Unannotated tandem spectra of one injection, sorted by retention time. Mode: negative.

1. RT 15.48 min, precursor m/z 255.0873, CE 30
255.2326 Th / 100
255.1973 Th / 11
255.2597 Th / 2
255.1230 Th / 1
255.1622 Th / 1

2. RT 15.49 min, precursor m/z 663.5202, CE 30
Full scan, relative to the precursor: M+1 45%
95.3085 Th / 100
117.9597 Th / 94
127.0772 Th / 93
447.1208 Th / 89

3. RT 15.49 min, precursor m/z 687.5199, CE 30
241.2174 Th / 100
464.3159 Th / 9
446.3054 Th / 5
241.1933 Th / 2
78.9591 Th / 2
267.2711 Th / 2

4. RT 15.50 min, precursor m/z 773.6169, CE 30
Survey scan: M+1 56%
773.6176 Th / 100
168.0431 Th / 90
281.2483 Th / 8
85.9583 Th / 6
282.2534 Th / 4
283.2653 Th / 3
284.2671 Th / 2
169.0471 Th / 2
490.1758 Th / 1
295.2649 Th / 1
415.2632 Th / 1

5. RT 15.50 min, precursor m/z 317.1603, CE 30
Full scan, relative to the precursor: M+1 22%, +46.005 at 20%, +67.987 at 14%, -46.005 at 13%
59.0139 Th / 100
99.0453 Th / 72
317.1586 Th / 51
87.0087 Th / 42
113.0607 Th / 37
57.0347 Th / 32

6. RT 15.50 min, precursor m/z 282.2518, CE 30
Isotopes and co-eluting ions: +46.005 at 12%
282.2514 Th / 100
99.0459 Th / 7
105.0377 Th / 7
87.9924 Th / 7

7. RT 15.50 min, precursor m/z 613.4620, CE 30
221.1549 Th / 100
553.5386 Th / 83
180.1989 Th / 8
463.9123 Th / 8
171.8556 Th / 7
151.1598 Th / 7
368.8308 Th / 7
477.8838 Th / 7

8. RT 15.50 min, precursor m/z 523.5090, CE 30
523.5077 Th / 100
61.9882 Th / 48
206.4047 Th / 26
456.6473 Th / 25

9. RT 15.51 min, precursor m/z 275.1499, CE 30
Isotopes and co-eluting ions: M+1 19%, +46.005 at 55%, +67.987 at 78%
275.1520 Th / 100
59.0138 Th / 88
61.9678 Th / 41
139.1687 Th / 39
72.0170 Th / 37
175.0899 Th / 37
91.9900 Th / 34
51.0104 Th / 32

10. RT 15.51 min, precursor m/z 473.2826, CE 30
473.2823 Th / 100
59.0139 Th / 22
99.0453 Th / 9
143.0721 Th / 7
164.9821 Th / 7
87.0088 Th / 6
77.9344 Th / 6
118.8667 Th / 6

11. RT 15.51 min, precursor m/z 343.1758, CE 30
59.0138 Th / 100
87.0090 Th / 49
187.0750 Th / 33
73.0298 Th / 32

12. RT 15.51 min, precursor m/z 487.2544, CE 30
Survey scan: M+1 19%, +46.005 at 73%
59.0139 Th / 100
87.0086 Th / 55
265.9615 Th / 35
71.0365 Th / 33
143.0719 Th / 33
271.8940 Th / 31
279.3188 Th / 30
85.9536 Th / 30

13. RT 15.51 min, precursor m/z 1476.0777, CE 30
279.2329 Th / 100
726.5443 Th / 30
280.2382 Th / 7
464.3155 Th / 7
241.2166 Th / 6
279.1938 Th / 5
446.3073 Th / 5
495.9649 Th / 3

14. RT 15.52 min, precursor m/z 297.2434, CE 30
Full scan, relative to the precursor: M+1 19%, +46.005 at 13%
297.2431 Th / 100
297.2802 Th / 14
297.2032 Th / 8
297.1732 Th / 7

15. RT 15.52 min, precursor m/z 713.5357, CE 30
281.2486 Th / 100
269.2498 Th / 23
241.2180 Th / 16
281.2858 Th / 8
267.2318 Th / 8
450.3002 Th / 6
432.2897 Th / 6
99.0109 Th / 5
257.8107 Th / 5
100.9333 Th / 5
113.9965 Th / 5
432.4955 Th / 5
94.0811 Th / 5
482.6956 Th / 5

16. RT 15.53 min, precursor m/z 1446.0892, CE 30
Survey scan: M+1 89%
279.2327 Th / 100
269.2486 Th / 60
241.2186 Th / 39
726.5526 Th / 33
727.5480 Th / 16
1237.1212 Th / 14
688.5239 Th / 14
896.9686 Th / 12
718.5406 Th / 12
1106.6570 Th / 12
452.2036 Th / 11
175.1949 Th / 10

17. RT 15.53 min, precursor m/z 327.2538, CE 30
327.2568 Th / 100
59.0137 Th / 33
225.5514 Th / 21
174.7292 Th / 16
56.5946 Th / 15

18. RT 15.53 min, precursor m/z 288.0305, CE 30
59.0138 Th / 100
227.9742 Th / 13
203.9725 Th / 11
185.9620 Th / 4
228.9804 Th / 3

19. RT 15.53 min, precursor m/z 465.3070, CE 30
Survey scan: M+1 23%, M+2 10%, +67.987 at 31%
59.0138 Th / 100
405.2913 Th / 21
61.9886 Th / 21
73.9793 Th / 14
140.9077 Th / 13
54.8943 Th / 13

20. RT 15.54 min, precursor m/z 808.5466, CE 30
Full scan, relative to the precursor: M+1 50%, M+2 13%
279.2331 Th / 100
726.5443 Th / 19
464.3156 Th / 9
280.2358 Th / 5
446.3025 Th / 5
727.5488 Th / 4
279.1998 Th / 2
168.0434 Th / 2
140.0127 Th / 1
431.2970 Th / 1
107.9025 Th / 1
540.9720 Th / 1

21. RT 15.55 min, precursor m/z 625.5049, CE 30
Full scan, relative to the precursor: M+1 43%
99.0459 Th / 100
118.8709 Th / 93
102.5000 Th / 86
173.6685 Th / 86

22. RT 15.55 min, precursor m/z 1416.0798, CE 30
279.2330 Th / 100
241.2171 Th / 78
280.2376 Th / 28
726.5467 Th / 26
242.2204 Th / 25
727.5485 Th / 21
688.5325 Th / 19
689.5323 Th / 14
464.3192 Th / 9
779.3293 Th / 8
318.7025 Th / 8
389.0847 Th / 7
355.0771 Th / 7

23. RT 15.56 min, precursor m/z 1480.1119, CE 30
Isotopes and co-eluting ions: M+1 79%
279.2334 Th / 100
303.2335 Th / 53
726.5485 Th / 34
497.2310 Th / 20
529.3200 Th / 18
281.2493 Th / 18

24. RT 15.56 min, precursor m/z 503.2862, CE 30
59.0139 Th / 100
487.1529 Th / 35
176.4158 Th / 30
78.4696 Th / 28
93.7249 Th / 28

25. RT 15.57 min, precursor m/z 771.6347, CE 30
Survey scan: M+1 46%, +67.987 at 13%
241.2168 Th / 100
295.2655 Th / 76
242.2207 Th / 71
269.2484 Th / 66
281.2499 Th / 47
283.2646 Th / 41
689.5319 Th / 38
465.3212 Th / 12
258.0299 Th / 10

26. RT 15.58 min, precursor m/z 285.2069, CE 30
285.2080 Th / 100
59.0139 Th / 55

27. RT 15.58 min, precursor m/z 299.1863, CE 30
299.1892 Th / 100
59.0139 Th / 65
87.0089 Th / 59
217.0044 Th / 36
63.9547 Th / 21

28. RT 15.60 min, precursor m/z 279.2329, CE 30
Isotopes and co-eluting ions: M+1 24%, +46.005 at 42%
279.2331 Th / 100
65.3945 Th / 8

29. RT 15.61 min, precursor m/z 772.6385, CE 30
269.2485 Th / 100
295.2643 Th / 99
281.2485 Th / 98
283.2640 Th / 49
168.0435 Th / 13
296.2691 Th / 9
224.0706 Th / 7
282.2527 Th / 6
281.2850 Th / 6
241.2180 Th / 5
270.2538 Th / 5
281.2093 Th / 5
267.2367 Th / 5
632.6205 Th / 4
520.3431 Th / 4
385.7616 Th / 3
391.3166 Th / 3
766.0925 Th / 3

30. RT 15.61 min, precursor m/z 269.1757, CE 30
269.1771 Th / 100
59.0138 Th / 50

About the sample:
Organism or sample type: Caenorhabditis elegans
MS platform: Thermo Orbitrap ID-X Tribrid
Preparation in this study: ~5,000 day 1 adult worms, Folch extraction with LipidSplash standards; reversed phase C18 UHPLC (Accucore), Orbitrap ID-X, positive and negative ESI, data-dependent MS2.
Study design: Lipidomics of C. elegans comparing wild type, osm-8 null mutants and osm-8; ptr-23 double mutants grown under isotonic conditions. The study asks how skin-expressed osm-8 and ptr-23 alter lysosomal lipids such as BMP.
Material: whole worms (day 1 adults)
Method: negative mode lipidomics, C18
Medium: NGM plates with OP50, 51 mM NaCl
Time: day 1 adult
Genotype: wild type
Dataset: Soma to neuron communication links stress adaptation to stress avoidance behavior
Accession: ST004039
